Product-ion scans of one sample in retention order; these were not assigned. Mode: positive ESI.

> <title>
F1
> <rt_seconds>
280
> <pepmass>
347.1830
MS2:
97.1029:9
137.0226:14
163.0695:13
204.1515:9
263.0900:15
281.1565:9
291.1349:10
327.1788:11
345.2004:18
347.1813:100

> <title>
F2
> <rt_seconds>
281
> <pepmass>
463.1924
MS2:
125.0911:14
243.0835:11
255.1633:19
273.1660:12
347.1033:15
425.2486:19
443.2620:12
461.2452:11
461.3159:12
463.1942:100

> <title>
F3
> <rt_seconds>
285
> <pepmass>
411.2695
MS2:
99.0439:4
213.0816:4
288.1556:3
339.1560:3
368.1746:3
387.2168:4
391.2467:4
409.2243:10
409.2578:59
411.2723:100

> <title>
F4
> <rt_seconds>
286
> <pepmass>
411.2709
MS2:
99.0405:7
109.0617:4
149.0574:5
293.1731:3
301.0381:3
367.1858:3
375.3093:4
409.2195:11
409.2552:56
411.2694:100

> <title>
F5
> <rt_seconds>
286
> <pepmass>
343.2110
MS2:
93.0691:5
99.0762:4
105.0316:26
153.0908:4
154.0759:4
163.0745:100
164.0790:12
189.1098:5
323.2263:4
343.2083:13

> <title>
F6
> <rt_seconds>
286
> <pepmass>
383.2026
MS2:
107.0485:13
163.1141:12
201.1617:10
209.1258:11
233.1613:9
356.1962:9
363.2911:10
365.2330:11
381.2206:36
383.2002:100

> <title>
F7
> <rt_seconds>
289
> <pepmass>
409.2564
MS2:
99.0796:2
119.0837:1
149.0588:2
261.0425:1
269.1442:1
275.2005:2
300.1627:1
407.2037:4
407.2409:5
409.2567:100

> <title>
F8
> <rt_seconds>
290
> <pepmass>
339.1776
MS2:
211.0923:4
337.1045:100
337.1927:2
337.2353:3
339.1775:20

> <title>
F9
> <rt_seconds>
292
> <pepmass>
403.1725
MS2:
111.0805:7
127.1328:7
155.1078:8
218.0801:7
276.2126:10
384.2359:9
385.1902:10
401.1961:11
401.2534:13
403.1734:100

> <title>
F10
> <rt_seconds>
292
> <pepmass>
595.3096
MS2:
279.1523:24
323.1923:9
337.1022:30
338.0982:10
365.1333:13
575.3273:10
591.4114:11
592.3458:15
593.3311:58
595.3107:100

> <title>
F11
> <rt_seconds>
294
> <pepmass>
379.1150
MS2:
109.0656:10
137.0987:10
163.1146:11
184.0698:9
204.1064:10
265.1463:10
293.0226:13
341.2647:11
377.2285:21
379.1142:100

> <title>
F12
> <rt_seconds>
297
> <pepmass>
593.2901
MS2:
133.0849:17
211.0755:25
223.0789:21
227.1300:20
575.2877:37
576.2602:21
591.3088:37
591.3558:35
591.4043:100
593.2925:23

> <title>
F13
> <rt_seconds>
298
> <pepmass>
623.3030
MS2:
85.0649:4
209.0790:7
337.1031:13
338.1162:4
435.2049:7
437.1962:4
587.4075:3
620.3316:5
621.4043:20
623.3035:100

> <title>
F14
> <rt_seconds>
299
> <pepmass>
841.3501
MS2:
279.1747:6
339.1956:10
340.2029:7
421.2033:6
481.2202:6
499.2784:6
661.2957:8
781.3206:18
782.3261:11
841.3515:100

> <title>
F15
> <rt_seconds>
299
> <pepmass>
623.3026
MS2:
211.1323:9
307.1848:15
337.1077:14
435.1959:11
437.2146:8
620.3887:9
621.3177:12
621.3605:9
621.4112:20
623.3062:100

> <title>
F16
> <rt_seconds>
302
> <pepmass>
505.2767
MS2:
125.0932:16
219.1029:12
267.1547:14
293.2064:13
317.1730:67
486.3187:15
502.3162:22
503.2965:76
503.3522:99
505.2778:100

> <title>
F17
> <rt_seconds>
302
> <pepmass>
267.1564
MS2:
101.0598:9
144.0711:10
153.0525:9
189.1672:9
213.9722:9
217.0680:10
218.0949:16
249.0570:10
257.1169:12
267.1574:100

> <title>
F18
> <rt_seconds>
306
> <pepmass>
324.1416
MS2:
95.0831:45
123.1137:32
137.0937:23
155.0294:75
155.1048:33
171.0999:19
277.1384:82
277.1795:28
307.1873:23
324.1369:100

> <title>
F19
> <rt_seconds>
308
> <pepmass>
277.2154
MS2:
81.0710:14
109.0974:15
121.1006:13
123.0803:11
135.1202:16
149.0937:11
241.1978:15
261.2421:11
271.1183:11
277.2131:100

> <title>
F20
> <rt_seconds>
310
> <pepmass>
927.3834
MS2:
135.0774:6
169.1028:8
321.9306:10
807.3377:9
867.3660:18
868.3626:15
869.3694:7
923.0134:19
924.0115:23
927.3881:100

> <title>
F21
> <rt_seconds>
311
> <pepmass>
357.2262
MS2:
83.0832:17
111.0779:18
121.0265:29
125.0949:14
163.0743:58
179.0692:47
209.1211:15
213.1089:14
355.2810:14
357.2284:100

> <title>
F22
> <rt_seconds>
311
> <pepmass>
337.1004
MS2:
99.0399:1
127.9532:1
161.0819:1
174.0860:1
217.1175:1
278.2463:1
328.1801:1
335.1501:1
335.2197:19
337.1051:100

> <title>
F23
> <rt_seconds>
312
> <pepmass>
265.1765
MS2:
83.0817:9
120.0815:12
121.1024:16
139.0760:9
155.1406:17
220.0735:9
239.0361:9
239.1060:8
263.1229:10
265.1775:100

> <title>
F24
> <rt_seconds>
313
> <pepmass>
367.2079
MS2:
111.0460:3
167.1059:3
211.0885:3
249.1410:7
251.1292:4
293.2162:3
349.2418:3
365.1362:100
365.2220:19
367.2077:48

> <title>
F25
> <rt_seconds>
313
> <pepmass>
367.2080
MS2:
151.1080:2
249.1479:4
277.2186:2
349.2328:3
365.1351:100
365.1900:14
365.2299:26
367.2082:21

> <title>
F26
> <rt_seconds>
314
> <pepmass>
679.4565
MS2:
335.2178:14
337.1045:47
365.0943:6
365.1360:100
365.1911:15
365.2279:12
366.1413:15
367.2067:14
677.4163:10
679.4584:27

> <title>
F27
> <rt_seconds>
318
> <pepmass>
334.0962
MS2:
105.0321:11
149.0589:100
150.0627:14
179.0016:2
197.0111:3
215.0211:4
334.0970:29

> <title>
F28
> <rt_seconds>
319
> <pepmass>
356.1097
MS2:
105.0311:17
149.0590:100
163.0765:3
179.0005:3
197.0108:5
198.0153:3
215.0229:4
285.0661:3
337.2444:4
356.1097:24

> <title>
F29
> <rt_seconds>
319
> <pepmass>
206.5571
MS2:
105.0322:100
160.9775:7
160.9943:11
168.9944:9
179.0040:29
193.0844:9
195.0502:25
197.0136:26
198.0180:8
204.0508:27

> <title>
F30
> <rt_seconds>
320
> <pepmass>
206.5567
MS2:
105.0332:100
159.0500:9
160.9913:23
165.1073:28
166.1012:18
168.9919:13
179.0016:24
195.0415:18
197.0143:46
198.0441:9

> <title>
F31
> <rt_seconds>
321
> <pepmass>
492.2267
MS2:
105.0309:5
149.0597:19
179.0019:5
197.0118:5
215.0221:6
334.0964:100
335.0989:8
335.1728:12
335.6697:6
475.1069:10

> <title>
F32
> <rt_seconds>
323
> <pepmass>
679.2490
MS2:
337.1041:42
338.1062:10
363.2134:2
365.1357:100
365.2307:3
366.1404:23
367.1411:4
677.3893:3
677.4309:3

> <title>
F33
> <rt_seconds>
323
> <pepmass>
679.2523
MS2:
337.1032:47
338.1115:12
365.1355:100
365.2289:3
366.1401:18
367.1346:3
677.3893:2
677.4471:2

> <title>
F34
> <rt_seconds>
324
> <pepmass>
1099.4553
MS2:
417.2345:5
799.3517:7
859.3738:10
919.3793:10
979.4323:8
980.4033:7
1039.4290:10
1040.4282:5
1095.5162:5
1099.4541:100

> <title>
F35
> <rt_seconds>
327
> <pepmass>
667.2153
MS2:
233.0781:6
337.1039:100
337.2346:18
338.1074:17
338.2374:6
339.2468:7
349.1990:5
353.1006:9
373.2284:6
664.3359:4

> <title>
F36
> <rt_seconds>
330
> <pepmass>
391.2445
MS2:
115.0748:11
147.0832:10
163.0696:10
197.0131:15
227.1274:13
229.1840:10
354.2087:11
389.1910:22
389.2352:27
391.2487:100

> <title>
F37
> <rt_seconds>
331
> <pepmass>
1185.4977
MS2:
563.3152:5
765.3351:4
825.3597:6
945.4153:5
1005.4421:8
1065.4491:7
1125.4724:12
1126.4760:11
1127.4761:6
1185.5007:100

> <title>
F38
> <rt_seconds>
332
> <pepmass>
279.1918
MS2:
81.0674:7
93.0684:12
99.0800:8
105.0634:12
141.1259:17
208.0863:8
235.0754:8
261.2268:10
277.2120:7
279.1897:100

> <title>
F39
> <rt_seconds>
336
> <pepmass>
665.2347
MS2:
335.2267:2
337.1047:76
337.2350:3
338.1060:14
351.0493:2
351.1190:100
352.1211:21
353.1298:3
663.3380:3
663.3830:3

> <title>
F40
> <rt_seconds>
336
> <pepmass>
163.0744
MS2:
84.9573:3
91.0482:3
105.0119:7
105.0320:31
106.0311:5
119.0479:27
120.0533:3
135.1161:5
151.9867:4
163.0736:100

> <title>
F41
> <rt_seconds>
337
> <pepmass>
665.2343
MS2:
337.1047:74
338.1071:16
351.1197:100
352.1232:22
353.1254:3
663.4399:2

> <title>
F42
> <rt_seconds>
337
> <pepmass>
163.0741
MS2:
105.0322:15
119.0179:3
119.0479:24
163.0741:100

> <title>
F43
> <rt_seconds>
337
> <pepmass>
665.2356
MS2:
335.2092:4
337.1037:88
338.1055:16
349.1853:2
351.1204:100
352.1237:20
353.1262:3
662.3719:2
663.3784:3
663.4288:7

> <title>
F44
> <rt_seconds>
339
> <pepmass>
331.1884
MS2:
105.0331:2
149.0589:33
150.0626:3
163.0709:2
207.1154:1
214.1784:1
218.1163:1
235.1026:1
293.2154:1
331.1866:100

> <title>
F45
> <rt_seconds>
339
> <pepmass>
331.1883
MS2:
105.0306:2
149.0258:2
149.0598:64
150.0618:2
163.0722:3
163.1477:2
217.0033:2
242.9637:2
255.1055:2
331.1872:100

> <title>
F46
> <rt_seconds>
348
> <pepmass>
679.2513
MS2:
335.1907:5
337.1039:100
338.1088:19
339.1087:2
353.2000:3
365.1357:60
366.1363:14
367.1440:2
677.3406:4

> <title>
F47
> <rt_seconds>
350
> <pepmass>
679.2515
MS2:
337.1041:100
338.1080:20
339.1096:3
365.1359:64
366.1399:13
367.1441:3

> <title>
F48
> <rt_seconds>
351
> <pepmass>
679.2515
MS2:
335.2195:3
337.1040:100
338.1074:22
339.1107:4
365.1359:71
366.1388:14
367.1423:3
676.3960:2

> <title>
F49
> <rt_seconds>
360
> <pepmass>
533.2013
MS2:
105.0327:16
149.0593:5
163.0755:27
215.0225:5
301.1095:6
362.1283:100
363.1306:12
399.1108:11
503.1369:16
504.1382:4

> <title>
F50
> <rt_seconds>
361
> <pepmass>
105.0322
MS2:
77.0370:15
78.0409:1
95.0488:10
96.0516:1
105.0326:100

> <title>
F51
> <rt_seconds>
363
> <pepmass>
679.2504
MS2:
133.0837:2
337.1047:28
338.1086:6
365.1360:100
366.1388:23
367.1396:3

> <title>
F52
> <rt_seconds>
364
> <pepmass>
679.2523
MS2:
337.1049:31
338.1073:8
365.1364:100
366.1388:19
367.1435:4

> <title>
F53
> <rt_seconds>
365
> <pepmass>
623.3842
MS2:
89.0583:54
133.0856:50
165.0904:28
166.0906:29
177.1137:38
221.1375:41
321.2397:38
322.2416:51
621.3880:48
623.3874:100

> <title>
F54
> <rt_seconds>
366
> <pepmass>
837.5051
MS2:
89.0584:7
121.0644:4
133.0849:10
177.1106:6
247.2055:7
291.2327:5
834.4945:4
835.0219:41
835.5241:44
837.5002:100

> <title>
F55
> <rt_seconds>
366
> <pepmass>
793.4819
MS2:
87.0426:5
89.0580:11
124.0800:4
133.0856:14
177.1125:13
221.1369:4
247.2037:6
790.9991:51
791.5020:50
793.4783:100

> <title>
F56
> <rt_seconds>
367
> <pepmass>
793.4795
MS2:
89.0577:9
133.0840:10
177.1094:7
221.1364:4
247.2041:3
291.2324:5
790.4586:3
790.9976:54
791.4973:49
793.4760:100

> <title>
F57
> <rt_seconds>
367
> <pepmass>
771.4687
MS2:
89.0587:11
121.0638:4
133.0855:14
177.1113:7
221.1373:6
247.2055:4
291.2295:6
768.9831:43
769.4843:34
771.4617:100

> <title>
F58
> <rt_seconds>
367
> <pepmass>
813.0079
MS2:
87.0423:9
89.0584:19
121.0643:7
133.0851:27
177.1127:12
247.2063:15
291.2352:8
810.5325:32
811.0369:23
813.0081:100

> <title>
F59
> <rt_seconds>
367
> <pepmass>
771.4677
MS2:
89.0580:7
133.0847:11
177.1115:7
221.1380:6
247.2051:4
291.2313:5
760.4738:5
768.9839:58
769.4869:50
771.4615:100

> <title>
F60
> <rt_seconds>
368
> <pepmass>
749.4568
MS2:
89.0578:9
133.0853:12
177.1105:8
247.2060:6
291.2317:4
738.4575:4
746.4351:4
746.9708:45
747.4722:36
749.4482:100

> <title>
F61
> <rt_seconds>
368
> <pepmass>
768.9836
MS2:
89.0586:23
121.0632:9
133.0847:26
177.1123:16
247.2054:16
291.2300:14
760.4734:9
766.5048:32
767.0085:30
768.9843:100

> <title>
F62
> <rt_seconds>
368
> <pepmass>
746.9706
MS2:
89.0582:22
121.0645:7
133.0843:32
177.1106:19
221.1389:10
247.2052:14
291.2313:10
744.4936:26
744.9979:21
746.9720:100

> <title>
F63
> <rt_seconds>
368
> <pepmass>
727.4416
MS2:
89.0583:9
133.0848:11
177.1116:10
221.1375:6
247.2065:4
291.2320:4
716.4489:4
724.9597:56
725.4613:45
727.4387:100

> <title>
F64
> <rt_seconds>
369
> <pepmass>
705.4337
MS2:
89.0579:10
133.0848:10
177.1132:7
221.1370:5
247.2046:4
291.2304:5
365.1372:13
702.9465:39
703.4475:27
705.4238:100

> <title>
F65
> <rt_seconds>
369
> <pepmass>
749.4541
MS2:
89.0581:9
133.0851:9
177.1111:6
221.1360:3
247.2068:3
738.4610:3
738.9587:3
746.9725:43
747.4745:33
749.4495:100

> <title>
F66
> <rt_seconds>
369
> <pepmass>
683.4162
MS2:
89.0585:7
133.0845:12
177.1113:9
221.1382:6
291.2317:5
672.4165:5
672.9202:4
680.9315:40
681.4320:29
683.4110:100

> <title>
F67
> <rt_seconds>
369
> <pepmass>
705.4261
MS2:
89.0582:8
133.0857:10
177.1124:6
221.1382:5
291.2324:4
365.1364:11
694.4280:5
702.9447:41
703.4460:31
705.4240:100

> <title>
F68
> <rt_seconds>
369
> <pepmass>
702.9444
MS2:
89.0582:38
133.0853:32
177.1114:19
247.2047:13
291.2327:14
365.1352:24
694.4313:14
700.4703:27
700.9748:15
702.9451:100

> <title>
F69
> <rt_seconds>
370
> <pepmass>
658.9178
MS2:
89.0580:27
133.0847:36
177.1106:13
247.2050:12
291.2310:12
650.4085:21
650.9100:12
656.4426:15
656.9445:13
658.9178:100

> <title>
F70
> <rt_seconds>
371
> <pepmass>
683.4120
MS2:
89.0582:7
133.0849:9
177.1122:8
291.2328:4
366.1385:4
672.4200:5
672.9185:4
680.9327:39
681.4332:29
683.4109:100

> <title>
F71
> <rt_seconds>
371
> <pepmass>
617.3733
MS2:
89.0583:9
133.0848:11
177.1113:11
199.1254:5
221.1377:6
606.3785:9
606.8784:6
614.8927:33
615.3948:22
617.3708:100

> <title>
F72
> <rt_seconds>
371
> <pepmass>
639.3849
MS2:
89.0587:9
133.0855:10
177.1115:8
221.1362:4
291.2315:4
628.3914:6
636.3752:4
636.9049:30
637.4068:25
639.3834:100

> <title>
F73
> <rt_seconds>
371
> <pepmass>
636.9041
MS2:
89.0581:23
133.0853:34
177.1108:24
247.2060:16
337.1030:14
628.3914:18
628.8943:18
634.4286:26
634.9259:14
636.9065:100

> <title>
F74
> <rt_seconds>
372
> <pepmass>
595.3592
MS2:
89.0576:8
121.0634:4
133.0856:10
177.1121:7
584.3675:9
584.8684:5
592.3518:4
592.8792:22
593.3809:17
595.3572:100

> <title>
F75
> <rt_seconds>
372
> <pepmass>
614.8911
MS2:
89.0584:25
121.0646:12
133.0856:43
177.1117:28
247.2055:12
606.3830:15
606.8815:19
612.4156:19
612.9097:14
614.8937:100

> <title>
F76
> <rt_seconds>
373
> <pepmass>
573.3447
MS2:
89.0588:8
133.0855:9
177.1115:7
221.1376:3
562.3490:5
562.8571:5
570.3334:5
570.8683:13
571.3655:12
573.3433:100

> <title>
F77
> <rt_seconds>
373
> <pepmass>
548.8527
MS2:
85.0998:36
89.0584:81
121.0633:58
133.0844:78
177.1122:72
477.2661:47
477.7734:37
540.3436:85
547.3497:35
548.8503:100

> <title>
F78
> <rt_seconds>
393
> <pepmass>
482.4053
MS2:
85.0994:13
89.0580:25
113.1295:6
133.0846:25
177.1095:16
271.2586:8
283.1747:26
465.3775:100
466.3802:24
482.4024:46

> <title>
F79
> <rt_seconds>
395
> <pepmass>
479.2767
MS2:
89.0565:17
133.0847:23
136.9996:59
219.0048:100
283.1763:21
349.1427:37
405.2048:23
423.2175:13
465.3795:92
479.2791:43

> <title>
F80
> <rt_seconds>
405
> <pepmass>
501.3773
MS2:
117.0886:3
133.0853:1
135.0758:1
189.1241:1
240.2347:1
279.2262:1
443.3339:3
499.1695:2
499.3641:3
501.3763:100

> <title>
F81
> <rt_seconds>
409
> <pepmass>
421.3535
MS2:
85.1003:8
89.0584:71
133.0842:86
177.1117:21
183.2125:14
195.1190:9
239.1479:100
240.1537:16
315.3008:8
421.3524:80

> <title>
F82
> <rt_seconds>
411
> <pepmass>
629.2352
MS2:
261.1112:23
339.1111:5
409.1258:10
410.1310:9
428.3622:7
445.3712:5
446.3656:5
507.1978:9
611.4771:8
629.2360:100

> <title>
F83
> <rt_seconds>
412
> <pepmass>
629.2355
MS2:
89.0576:7
261.1099:10
337.1044:8
338.1083:4
409.1243:17
410.1304:5
427.3607:4
507.1941:5
611.4670:7
629.2339:100

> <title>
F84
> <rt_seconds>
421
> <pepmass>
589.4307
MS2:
157.0998:2
189.1168:1
409.2665:1
409.2939:1
409.3427:11
410.3463:2
411.3598:3
538.2438:1
587.3820:1
589.4287:100

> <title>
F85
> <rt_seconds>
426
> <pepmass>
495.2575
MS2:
211.0876:6
383.1246:18
439.1912:14
440.2051:6
459.3532:8
479.3866:11
492.3296:10
493.3410:20
493.4173:7
495.2561:100

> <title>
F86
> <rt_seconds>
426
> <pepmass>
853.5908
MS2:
133.0820:7
171.0985:7
227.1287:10
287.2003:5
425.3380:5
537.2792:5
849.5469:7
849.6285:8
851.5204:18
853.5864:100

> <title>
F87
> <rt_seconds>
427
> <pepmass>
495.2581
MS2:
133.0887:9
193.1225:8
277.2197:11
383.1357:9
419.2466:9
461.3501:14
492.3387:9
493.2574:8
493.3406:17
495.2552:100

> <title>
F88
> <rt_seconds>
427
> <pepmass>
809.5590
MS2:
184.0786:7
337.1085:4
365.1329:4
421.2380:4
483.3383:9
493.3286:6
495.2514:6
495.3710:4
805.5716:4
809.5595:100

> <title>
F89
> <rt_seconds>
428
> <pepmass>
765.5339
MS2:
89.0579:5
153.1244:2
175.1299:2
365.1402:2
449.3010:31
450.3027:13
451.3082:2
761.5591:3
763.4845:4
765.5317:100

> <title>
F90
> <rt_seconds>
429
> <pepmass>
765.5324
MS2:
99.0778:4
213.0553:4
292.3242:4
337.1055:7
365.1365:4
401.2909:3
449.3031:28
450.3130:9
761.5358:4
765.5336:100

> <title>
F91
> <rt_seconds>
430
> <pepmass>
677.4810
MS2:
335.2259:2
337.1027:17
338.1077:6
365.1362:46
366.1418:5
381.2151:1
674.5258:2
675.4371:3
675.5239:2
677.4819:100

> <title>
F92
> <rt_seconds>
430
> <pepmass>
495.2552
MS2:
85.0636:3
283.1689:9
397.3118:4
439.1903:10
440.2033:4
457.3345:4
479.4008:8
493.3290:90
493.5404:3
495.2565:100

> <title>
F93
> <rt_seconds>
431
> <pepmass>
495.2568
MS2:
89.0562:7
283.1719:9
284.1967:5
383.1315:4
439.1954:10
440.1872:4
441.2139:7
492.3288:4
493.3284:89
495.2587:100

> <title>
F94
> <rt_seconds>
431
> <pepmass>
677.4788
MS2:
163.0737:4
275.2140:3
337.1054:47
338.1118:7
365.1360:97
366.1371:15
674.4859:5
675.3947:5
675.4749:5
677.4810:100

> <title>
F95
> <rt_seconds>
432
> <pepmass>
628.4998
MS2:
89.0562:28
117.0923:11
133.0875:39
177.1200:13
325.2042:10
611.4863:12
612.4718:12
625.4388:17
626.4312:11
628.5047:100

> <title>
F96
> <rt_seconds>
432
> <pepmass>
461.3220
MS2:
149.1291:5
159.1152:7
181.0863:5
422.3503:13
423.3493:6
440.3550:8
458.3534:14
459.3153:6
459.3514:6
461.3223:100

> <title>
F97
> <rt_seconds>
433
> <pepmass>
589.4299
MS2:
157.1018:1
159.1161:1
253.1914:1
310.3141:1
411.2950:1
411.3629:36
412.3666:9
429.3605:1
587.3934:3
589.4288:100

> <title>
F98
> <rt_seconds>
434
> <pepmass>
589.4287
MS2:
157.1026:2
317.1740:2
355.2230:2
393.3545:4
411.3614:36
412.3585:5
429.3737:3
571.4101:3
587.3931:6
589.4305:100

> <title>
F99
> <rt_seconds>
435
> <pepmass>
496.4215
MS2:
89.0581:36
133.0853:23
283.1713:25
285.2844:13
431.3654:10
479.3937:100
480.3983:29
494.3503:20
494.5617:90
496.4166:56

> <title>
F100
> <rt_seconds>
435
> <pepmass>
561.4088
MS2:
108.0850:16
117.0880:41
137.1070:29
175.1299:20
188.1278:13
233.1723:11
261.1464:19
262.1924:17
559.3636:100
561.4062:32

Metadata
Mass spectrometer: maXis
Study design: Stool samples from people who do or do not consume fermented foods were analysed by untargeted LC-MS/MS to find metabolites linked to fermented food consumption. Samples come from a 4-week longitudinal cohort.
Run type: blank
Dataset: Danone fermentation study
Tags: fecal, fermentation, fermented foods
MassIVE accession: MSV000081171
